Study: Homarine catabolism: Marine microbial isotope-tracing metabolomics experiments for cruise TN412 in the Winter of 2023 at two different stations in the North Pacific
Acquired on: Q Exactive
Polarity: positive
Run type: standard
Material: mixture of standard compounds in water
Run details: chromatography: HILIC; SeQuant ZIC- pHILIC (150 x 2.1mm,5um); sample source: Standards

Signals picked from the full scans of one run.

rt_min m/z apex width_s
10.41 261.031 6.0e4 19
10.41 354.099 5.4e4 5
10.43 147.114 1.7e5 11
10.43 233.112 6.8e4 30
10.43 263.233 6.4e4 20
10.43 120.972 5.1e4 16
10.44 60.082 7.8e4 16
10.44 118.123 7.6e4 54
10.44 124.041 7.0e4 14
10.44 93.041 6.0e4 22
10.44 236.113 5.8e4 8
10.44 275.091 4.8e4 25
10.44 227.160 4.1e4 10
10.46 101.060 1.2e5 10
10.46 213.094 8.1e4 50
10.46 234.134 6.4e4 21
10.46 168.946 5.1e4 11
10.47 241.155 8.5e4 90
10.47 215.087 6.1e4 10
10.49 90.092 1.5e5 22
10.49 128.071 9.1e4 15
10.50 287.048 8.4e4 10
10.50 224.997 5.6e4 15
10.50 116.107 4.7e4 5
10.50 252.048 3.7e4 5
10.52 324.165 2.1e5 11
10.52 139.037 1.0e5 9
10.52 265.066 8.1e4 10
10.52 455.175 5.7e4 11
10.52 313.143 5.7e4 58
10.52 60.058 5.7e4 18
10.53 282.154 1.6e5 10
10.53 127.037 8.1e4 8
10.53 226.108 5.9e4 22
10.53 252.144 4.4e4 7
10.55 171.065 2.1e5 11
10.55 368.061 1.2e5 8
10.55 304.150 1.0e5 11
10.55 390.043 9.2e4 9
10.55 190.079 8.6e4 9
10.55 392.121 7.6e4 10
10.55 361.059 7.2e4 8
10.55 408.129 6.7e4 6
10.56 181.033 7.9e4 9
10.56 414.103 7.2e4 15
10.56 217.107 7.1e4 35
10.56 142.983 6.1e4 7
10.56 229.049 4.8e4 6
10.56 111.067 4.7e4 8
10.56 156.991 4.6e4 26
10.56 244.031 4.6e4 11
10.56 91.042 4.4e4 7
10.58 218.139 8.4e4 24
10.58 167.053 8.4e4 11
10.58 135.085 6.5e4 14
10.58 383.041 6.4e4 8
10.58 336.326 5.8e4 27
10.58 102.128 4.8e4 35
10.58 346.067 4.2e4 5
10.59 399.123 1.7e5 9
10.59 353.081 1.3e5 8
10.59 377.141 8.5e4 11
10.59 245.027 4.8e4 11
10.59 251.985 4.7e4 8
10.59 152.047 4.6e4 56
10.59 82.066 4.4e4 26
10.61 387.136 1.3e5 3
10.61 114.119 1.2e5 36
10.61 397.045 6.0e4 5
10.61 150.027 5.4e4 20
10.61 218.989 4.0e4 5
10.61 368.049 3.8e4 5
10.61 343.296 3.3e4 5
10.62 421.105 1.9e5 12
10.62 75.027 1.5e5 11
10.62 375.063 8.4e4 7
10.62 165.058 5.7e4 10
10.62 67.055 5.2e4 26
10.62 261.904 3.5e4 5
10.64 60.045 1.3e5 90
10.64 423.085 1.0e5 14
10.64 392.288 5.4e4 57
10.64 251.055 4.9e4 19
10.64 112.174 3.8e4 5
10.65 88.022 1.4e5 15
10.65 220.133 5.4e4 24
10.65 116.017 4.1e4 17
10.65 252.049 3.0e4 5
10.67 409.106 8.1e4 13
10.67 618.198 7.3e4 13
10.68 167.053 5.5e4 5
10.68 175.108 4.3e4 6
10.68 168.069 4.0e4 15
10.68 112.050 3.9e4 10
10.68 131.118 3.2e4 17
10.70 275.091 4.7e4 17
10.72 640.180 5.2e4 13
10.72 112.062 4.5e4 26
10.72 290.269 4.1e4 22
10.72 355.368 3.2e4 13
10.72 97.040 3.1e4 16
10.72 111.092 3.1e4 7
10.73 440.192 1.4e5 10
10.73 598.214 1.3e5 13
10.73 82.014 6.0e4 25
10.73 101.060 3.5e4 6
10.73 230.048 3.4e4 15
10.73 278.903 2.8e4 15
10.75 171.138 3.7e4 12
10.75 112.420 3.0e4 5
10.75 183.161 2.9e4 6
10.76 635.110 1.9e5 14
10.76 250.075 6.6e4 18
10.76 360.987 5.6e4 46
10.76 219.047 4.7e4 14
10.76 156.077 4.3e4 23
10.76 129.077 4.1e4 11
10.76 101.071 4.0e4 12
10.76 166.098 3.7e4 7
10.76 241.003 3.0e4 8
10.76 155.107 2.8e4 9
10.78 137.984 4.5e4 19
10.78 290.034 3.7e4 12
10.78 274.057 3.7e4 11
10.79 451.075 7.9e4 12
10.79 313.176 6.1e4 12
10.79 256.059 4.9e4 16
10.79 111.067 4.7e4 50
10.79 293.124 4.6e4 10
10.79 139.988 3.7e4 21
10.79 199.181 3.5e4 13
10.79 111.805 3.3e4 12
10.79 178.986 3.3e4 10
10.79 226.180 3.2e4 9
10.79 208.935 3.1e4 9
10.79 127.075 2.9e4 5
10.81 114.128 3.1e4 6
10.81 99.092 3.1e4 6
10.81 396.395 2.7e4 14
10.81 124.044 2.7e4 8
10.82 166.975 6.8e4 16
10.82 195.093 5.4e4 21
10.82 324.077 4.8e4 15
10.82 354.099 3.3e4 16
10.82 151.097 2.8e4 9
10.82 172.097 2.8e4 6
10.84 355.934 4.5e4 15
10.84 126.053 3.1e4 14
10.84 284.197 2.9e4 8
10.85 96.958 7.3e4 12
10.85 149.081 5.5e4 15
10.85 234.918 5.3e4 10
10.85 368.098 4.7e4 16
10.85 218.936 3.6e4 9
10.87 186.944 6.8e4 12
10.87 71.050 5.6e4 27
10.87 120.972 5.4e4 14
10.87 375.938 3.9e4 16
10.87 203.956 3.4e4 10
10.88 113.060 1.2e5 19
10.88 162.929 8.3e4 16
10.88 141.051 6.9e4 16
10.88 99.045 5.3e4 28
10.88 115.964 3.7e4 6
10.90 177.055 5.0e4 27
10.90 112.175 4.2e4 6
10.90 207.018 3.5e4 11
10.91 291.069 4.3e4 16
10.91 228.022 3.7e4 5
10.91 104.107 2.7e4 5
10.93 90.055 5.0e4 14
10.94 311.074 6.6e4 10
10.94 97.089 3.9e4 51
10.94 383.400 3.6e4 16
10.96 163.073 1.7e5 10
10.96 60.064 1.6e5 69
10.96 166.047 7.4e4 10
10.96 279.159 6.9e4 58
10.96 256.166 4.7e4 15
10.97 229.068 1.9e5 9
10.97 460.123 1.4e5 17
10.97 70.066 1.4e5 15
10.97 103.087 1.3e5 4
10.97 206.040 1.2e5 10
10.97 114.119 9.8e4 96
10.97 89.071 9.7e4 8
10.97 432.086 9.2e4 6
10.97 130.086 9.1e4 12
10.97 73.077 8.0e4 16
10.97 250.038 7.9e4 16
10.97 141.114 7.0e4 5
10.97 440.136 6.9e4 11
10.97 234.185 6.8e4 18
10.97 311.009 5.9e4 19
10.97 274.274 5.7e4 11
10.97 185.092 5.7e4 7
10.97 482.105 5.5e4 5
10.97 100.040 5.4e4 22
10.97 248.170 4.9e4 41
10.97 192.087 4.5e4 16
